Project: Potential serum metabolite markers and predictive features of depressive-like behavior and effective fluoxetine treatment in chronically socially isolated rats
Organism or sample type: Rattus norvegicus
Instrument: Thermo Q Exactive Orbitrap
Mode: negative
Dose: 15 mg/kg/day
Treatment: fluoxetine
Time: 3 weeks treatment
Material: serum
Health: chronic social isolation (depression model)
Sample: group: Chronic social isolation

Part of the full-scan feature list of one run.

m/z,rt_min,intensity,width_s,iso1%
312.130,13.42,1.8e4,43,-
115.022,13.42,1.2e4,53,-
245.053,13.42,1.1e4,96,-
238.932,13.42,1.1e4,69,-
227.067,13.42,9.8e3,59,-
580.279,13.48,3.7e5,17,64
666.322,13.48,6.9e4,13,81
147.042,13.48,3.9e4,13,-
119.948,13.48,3.2e4,56,-
260.089,13.48,2.8e4,13,-
591.270,13.48,2.6e4,17,-
241.131,13.48,2.6e4,13,-
394.891,13.48,1.3e4,33,-
132.068,13.48,1.2e4,40,-
337.013,13.48,9.6e3,43,-
170.945,13.48,8.3e3,30,-
187.073,13.48,8.3e3,23,-
171.987,13.48,7.5e3,30,-
173.958,13.48,6.8e3,26,-
89.016,13.54,5.6e4,33,-
89.034,13.54,5.2e4,36,-
188.987,13.54,4.0e4,20,-
89.044,13.54,1.7e4,30,-
213.911,13.54,1.2e4,30,-
177.013,13.54,9.2e3,37,-
164.837,13.54,8.0e3,33,-
641.794,13.59,3.7e4,16,60
70.092,13.59,3.6e4,13,-
307.114,13.59,3.5e4,20,-
162.895,13.59,1.9e4,73,-
142.983,13.59,1.3e4,53,-
350.945,13.59,8.8e3,33,-
128.879,13.59,8.5e3,23,-
109.031,13.59,8.3e3,23,-
172.986,13.59,6.6e3,60,-
176.844,13.59,6.6e3,37,-
462.879,13.59,6.6e3,27,-
126.937,13.65,3.5e5,16,3
123.029,13.65,9.2e3,53,-
80.917,13.65,8.1e3,60,-
209.056,13.65,7.9e3,53,-
114.029,13.65,6.9e3,37,-
154.063,13.65,6.9e3,20,-
775.362,13.70,4.0e5,13,84
146.967,13.70,2.1e5,59,-
89.047,13.70,7.9e4,30,-
242.052,13.70,2.7e4,89,-
244.094,13.70,2.1e4,13,-
326.903,13.70,2.1e4,40,-
786.855,13.70,2.0e4,17,-
187.009,13.70,1.8e4,76,-
112.017,13.70,1.8e4,484,-
211.914,13.70,1.7e4,23,-
265.148,13.70,7.5e3,30,-
122.900,13.70,7.2e3,20,-
75.967,13.70,6.5e3,60,-
162.032,13.70,5.8e3,26,-
75.009,13.76,3.5e5,23,-
174.003,13.76,3.4e5,66,-
86.000,13.76,2.0e5,23,-
258.039,13.76,1.2e5,13,-
161.058,13.76,8.7e4,13,-
171.007,13.76,2.1e4,39,-
197.964,13.76,1.8e4,56,-
217.030,13.76,1.6e4,56,-
180.879,13.76,1.4e4,79,-
180.079,13.76,1.3e4,16,-
170.872,13.76,9.1e3,23,-
132.869,13.81,4.1e5,16,-
129.057,13.81,2.6e5,36,-
138.032,13.81,3.1e4,102,-
110.987,13.81,2.4e4,50,-
259.120,13.81,7.8e3,13,-
159.017,13.81,6.8e3,23,-
333.059,13.87,2.5e5,13,-
238.950,13.87,1.6e4,95,-
130.984,13.87,1.1e4,23,-
277.054,13.87,1.1e4,76,-
139.016,13.87,9.4e3,56,-
253.057,13.87,7.4e3,16,-
215.010,13.87,6.7e3,115,-
149.996,13.92,4.7e5,260,-
75.009,13.92,4.1e5,43,-
135.031,13.92,3.8e5,30,-
155.875,13.92,2.1e5,43,-
147.031,13.92,1.3e5,46,-
356.099,13.92,8.1e4,13,-
168.044,13.92,7.3e4,16,-
438.076,13.92,5.1e4,20,-
78.958,13.92,3.4e4,20,-
163.909,13.92,3.4e4,20,-
186.924,13.92,2.5e4,23,-
183.005,13.92,2.3e4,36,-
243.028,13.92,2.1e4,13,-
165.907,13.92,1.8e4,26,-
402.025,13.92,1.6e4,16,-
145.099,13.92,1.5e4,26,-
185.119,13.92,1.5e4,112,-
215.054,13.92,1.3e4,23,-
166.052,13.92,1.3e4,132,-
132.076,13.92,1.0e4,23,-
160.041,13.92,1.0e4,23,-
127.005,13.92,8.8e3,23,-
140.011,13.92,8.5e3,102,-
541.335,13.92,8.3e3,53,-
164.036,13.92,8.2e3,26,-
319.228,13.92,6.9e3,63,-
201.039,13.98,5.3e5,30,6
559.204,13.98,3.4e5,13,-
370.088,13.98,3.1e5,16,11
346.127,13.98,1.9e5,16,11
292.072,13.98,9.3e4,20,-
627.192,13.98,7.8e4,13,28
75.527,13.98,4.0e4,13,-
319.091,13.98,4.0e4,20,-
152.997,13.98,3.6e4,13,-
78.958,13.98,3.5e4,20,-
294.069,13.98,3.4e4,13,-
448.031,13.98,3.0e4,13,-
155.047,13.98,2.6e4,59,-
134.001,13.98,1.7e4,73,-
78.959,13.98,1.6e4,30,-
188.921,13.98,1.2e4,46,-
386.063,13.98,1.2e4,13,-
169.088,13.98,8.6e3,46,-
191.011,13.98,6.8e3,43,-
564.330,13.98,6.7e3,26,-
157.873,14.03,9.3e4,46,-
204.049,14.03,2.0e4,30,-
695.179,14.03,1.8e4,16,-
414.115,14.03,1.7e4,23,-
180.925,14.03,1.1e4,115,-
272.089,14.03,9.3e3,89,-
199.023,14.03,8.7e3,92,-
191.068,14.08,3.8e4,16,-
159.870,14.08,2.7e4,43,-
185.013,14.08,2.2e4,135,-
123.010,14.08,8.4e3,63,-
134.866,14.14,4.0e5,59,-
124.009,14.14,5.8e4,43,-
89.036,14.14,5.2e4,20,-
89.016,14.14,4.9e4,56,-
129.021,14.14,3.9e4,20,-
661.305,14.14,1.9e4,16,48
152.003,14.14,1.8e4,30,-
240.947,14.14,1.1e4,99,-
186.024,14.14,6.2e3,46,-
146.984,14.19,4.8e4,108,-
262.990,14.19,1.6e4,16,-
127.004,14.19,8.0e3,26,-
101.025,14.25,2.5e5,20,-
86.000,14.25,1.9e5,20,-
237.055,14.25,6.1e4,16,-
174.003,14.30,3.5e5,108,4
135.031,14.30,2.0e5,13,-
195.993,14.30,3.8e4,39,-
89.042,14.30,2.2e4,16,-
711.829,14.30,2.2e4,16,49
306.999,14.30,9.6e3,112,-
124.016,14.30,9.2e3,23,-
269.025,14.30,9.0e3,36,-
280.028,14.30,8.8e3,33,-
224.068,14.30,7.9e3,30,-
176.844,14.30,7.8e3,46,-
170.945,14.30,7.7e3,66,-
360.974,14.30,7.2e3,43,-
178.816,14.30,6.7e3,36,-
229.937,14.30,6.7e3,20,-
258.916,14.36,2.8e4,118,-
138.861,14.36,2.6e4,109,-
337.013,14.36,6.9e3,33,-
227.115,14.41,3.4e5,13,-
293.049,14.41,1.1e4,85,-
324.924,14.41,9.0e3,43,-
342.957,14.41,8.0e3,69,-
394.890,14.41,7.9e3,36,-
156.006,14.41,7.7e3,102,-
89.092,14.41,6.8e3,23,-
299.919,14.41,6.3e3,20,-
215.033,14.47,5.3e4,115,-
294.113,14.47,3.4e4,13,-
217.030,14.47,1.7e4,105,-
80.917,14.47,1.2e4,105,-
119.026,14.47,9.7e3,181,-
163.041,14.47,6.1e3,13,-
91.029,14.52,2.7e5,46,-
129.977,14.52,7.0e4,108,-
66.010,14.52,6.8e4,200,-
242.052,14.52,4.7e4,108,-
180.900,14.52,2.4e4,121,-
711.220,14.52,2.0e4,30,-
383.006,14.52,1.1e4,89,-
75.009,14.58,3.8e5,30,-
86.000,14.58,2.0e5,29,-
136.864,14.58,1.6e5,59,-
135.972,14.58,2.8e4,167,-
199.979,14.58,2.1e4,16,-
191.929,14.58,1.6e4,39,-
90.934,14.58,1.3e4,128,-
148.920,14.58,1.3e4,96,-
132.871,14.58,1.1e4,46,-
147.940,14.58,1.0e4,59,-
164.892,14.58,1.0e4,115,-
123.021,14.58,8.5e3,30,-
224.042,14.58,7.9e3,29,-
112.005,14.58,7.7e3,39,-
172.986,14.58,7.4e3,26,-
236.106,14.58,6.9e3,65,-
272.990,14.58,6.8e3,59,-
172.099,14.58,6.5e3,33,-
354.891,14.58,6.4e3,52,-
89.047,14.63,7.7e4,39,-
221.974,14.63,3.5e4,20,-
77.015,14.63,1.1e4,29,-
224.078,14.69,1.0e5,13,-
89.034,14.69,5.0e4,46,-
214.049,14.69,5.0e4,13,-
268.104,14.69,3.5e4,13,-
131.084,14.69,1.7e4,16,-
208.961,14.69,1.3e4,65,-
161.981,14.69,1.1e4,69,-
121.006,14.69,1.0e4,98,-
121.072,14.69,7.4e3,69,-
169.088,14.69,7.0e3,89,-
270.980,14.69,6.1e3,49,-
270.992,14.74,3.1e4,85,-
338.979,14.74,1.7e4,59,-
205.003,14.74,1.5e4,59,-
274.956,14.74,1.0e4,49,-
228.964,14.74,7.9e3,72,-
89.023,14.80,3.3e5,75,-
258.146,14.80,4.0e4,16,-
272.959,14.80,2.9e4,52,-
294.953,14.80,1.6e4,75,-
175.970,14.80,1.5e4,52,-
98.908,14.80,1.5e4,178,-
253.032,14.80,1.4e4,13,-
406.967,14.80,9.4e3,36,-
581.281,14.80,8.7e3,20,-
74.994,14.80,7.3e3,26,-
272.089,14.80,6.4e3,16,-
159.980,14.85,1.9e5,75,14
203.005,14.85,8.3e4,82,-
83.025,14.85,7.8e4,504,-
226.966,14.85,6.2e4,62,-
157.000,14.85,6.0e4,69,16
170.872,14.85,5.2e4,75,-
172.995,14.85,3.8e4,69,-
315.018,14.85,2.0e4,82,-
148.951,14.85,2.0e4,82,-
302.929,14.85,1.2e4,79,-
362.941,14.85,1.1e4,56,-
140.011,14.85,9.1e3,36,-
176.926,14.85,7.5e3,23,-
302.942,14.85,6.8e3,33,-
316.985,14.85,6.2e3,36,-
201.136,14.90,4.3e5,13,7
130.985,14.90,2.2e5,72,3
116.908,14.90,1.7e5,66,-
89.016,14.90,6.0e4,49,-
131.986,14.90,2.9e4,65,-
304.909,14.90,2.2e4,72,-
269.123,14.90,1.7e4,13,-
157.052,14.90,1.2e4,105,-
150.948,14.90,1.2e4,62,-
159.104,14.90,8.8e3,144,-
104.987,14.90,8.3e3,20,-
108.047,14.90,7.1e3,20,-
340.946,14.90,7.0e3,20,-
102.990,14.96,3.2e4,72,-
197.023,14.96,1.7e4,36,-
112.939,15.01,4.4e5,13,-
129.057,15.01,2.8e5,49,-
126.882,15.01,7.2e4,52,-
172.869,15.01,3.9e4,36,-
114.934,15.01,3.8e4,13,-
121.945,15.01,2.4e4,89,-
169.905,15.01,2.1e4,16,-
197.964,15.01,2.1e4,112,-
183.849,15.01,2.0e4,23,-
159.880,15.01,1.9e4,20,-
141.869,15.01,1.6e4,16,-
197.890,15.01,1.5e4,49,-
166.834,15.01,1.1e4,29,-
185.846,15.01,1.1e4,23,-
227.967,15.01,1.1e4,46,-
118.006,15.01,9.5e3,69,-
143.866,15.01,9.4e3,33,-
221.155,15.01,7.9e3,56,-
161.843,15.01,7.7e3,20,-
265.148,15.01,7.6e3,66,-
78.919,15.01,7.6e3,46,-
126.937,15.07,3.7e5,23,-
118.905,15.07,1.9e5,95,-
187.862,15.07,6.1e4,23,-
128.879,15.07,4.7e4,46,-
180.918,15.07,3.4e4,33,-
189.859,15.07,3.3e4,36,-
216.894,15.07,2.4e4,75,-
129.006,15.07,1.9e4,56,-
241.916,15.07,1.4e4,16,-
204.006,15.07,1.1e4,69,-
103.953,15.07,1.0e4,36,-
174.866,15.07,9.7e3,23,-
130.876,15.07,9.0e3,33,-
359.044,15.07,7.1e3,26,-
273.960,15.07,6.7e3,52,-
89.047,15.12,7.9e4,33,-
195.089,15.12,5.3e4,13,-
112.991,15.12,1.6e4,62,-
136.911,15.12,1.1e4,115,-
135.946,15.12,9.4e3,16,-
154.016,15.12,7.0e3,20,-
145.000,15.12,6.8e3,26,-
274.141,15.18,7.6e4,16,15
270.011,15.18,1.2e4,13,-
75.009,15.23,3.7e5,46,-
135.031,15.23,1.4e5,33,-
217.120,15.23,1.2e5,13,-
71.014,15.23,1.1e5,42,-
223.109,15.23,4.0e4,16,-
92.929,15.23,2.4e4,105,-
77.016,15.23,1.2e4,23,-
182.897,15.23,8.2e3,115,-
91.029,15.29,2.5e5,20,-
221.061,15.29,1.0e5,13,-
119.948,15.29,5.8e4,108,-
214.132,15.29,5.2e4,16,-
89.034,15.29,5.2e4,92,-
286.104,15.29,3.4e4,16,-
315.167,15.29,2.9e4,16,-
112.984,15.29,1.3e4,23,-
204.049,15.29,9.1e3,66,-
775.863,15.29,8.1e3,30,-
172.099,15.29,7.5e3,20,-
157.038,15.29,7.0e3,53,-
272.089,15.29,6.5e3,33,-
191.011,15.29,6.3e3,33,-
219.995,15.29,6.2e3,66,-
226.084,15.29,6.0e3,13,-
239.017,15.34,2.0e5,13,-
247.031,15.34,1.6e5,13,-
243.024,15.34,1.5e5,13,-
283.105,15.34,6.9e4,13,-
254.112,15.34,3.8e4,13,-
260.998,15.34,2.2e4,13,-
148.981,15.34,1.8e4,46,-
94.926,15.34,1.5e4,115,-
213.911,15.34,1.5e4,108,-
192.933,15.34,1.1e4,115,-
235.926,15.39,8.7e4,13,-
211.914,15.39,2.3e4,82,-
241.013,15.39,2.0e4,13,-
125.874,15.39,1.9e4,36,-
207.932,15.39,8.0e3,43,-
122.900,15.39,7.6e3,56,-
187.121,15.45,7.7e4,13,-
89.002,15.45,4.6e4,20,-
166.063,15.45,2.3e4,30,-
89.038,15.45,2.0e4,26,-
131.084,15.45,1.2e4,26,-
257.126,15.50,6.2e4,13,-
122.074,15.50,3.0e4,23,-
126.906,15.50,1.1e4,118,-
88.958,15.50,7.2e3,17,-
158.001,15.50,7.1e3,26,-
134.037,15.50,6.5e3,26,-
135.021,15.50,6.2e3,30,-
146.967,15.56,3.5e5,112,-
129.057,15.56,2.8e5,49,-
286.188,15.56,5.3e4,13,-
88.041,15.56,1.3e4,167,-
234.955,15.56,1.1e4,66,-
176.844,15.56,1.0e4,16,-
171.987,15.56,8.4e3,99,-
89.048,15.61,6.0e4,49,-
284.162,15.61,1.8e4,30,-
200.141,15.61,1.2e4,13,-
269.025,15.61,9.0e3,26,-
163.041,15.61,7.2e3,66,-
156.006,15.61,7.1e3,49,-
360.974,15.61,6.9e3,23,-
238.932,15.61,6.5e3,72,-
302.147,15.67,1.1e5,17,-
89.003,15.67,8.5e4,26,-
244.130,15.67,5.2e4,17,-
178.881,15.67,1.7e4,33,-
207.919,15.67,1.1e4,118,-
232.976,15.67,9.7e3,112,-
218.983,15.67,9.1e3,69,-
697.312,15.67,8.2e3,26,-
163.909,15.67,7.9e3,33,-
775.363,15.67,6.2e3,26,-
145.099,15.72,7.5e4,17,-
188.950,15.72,6.2e4,125,-
129.021,15.72,3.2e4,92,-
147.942,15.72,9.2e3,115,-
127.005,15.72,7.6e3,20,-
172.110,15.78,1.5e5,13,-
144.960,15.78,4.1e4,125,-
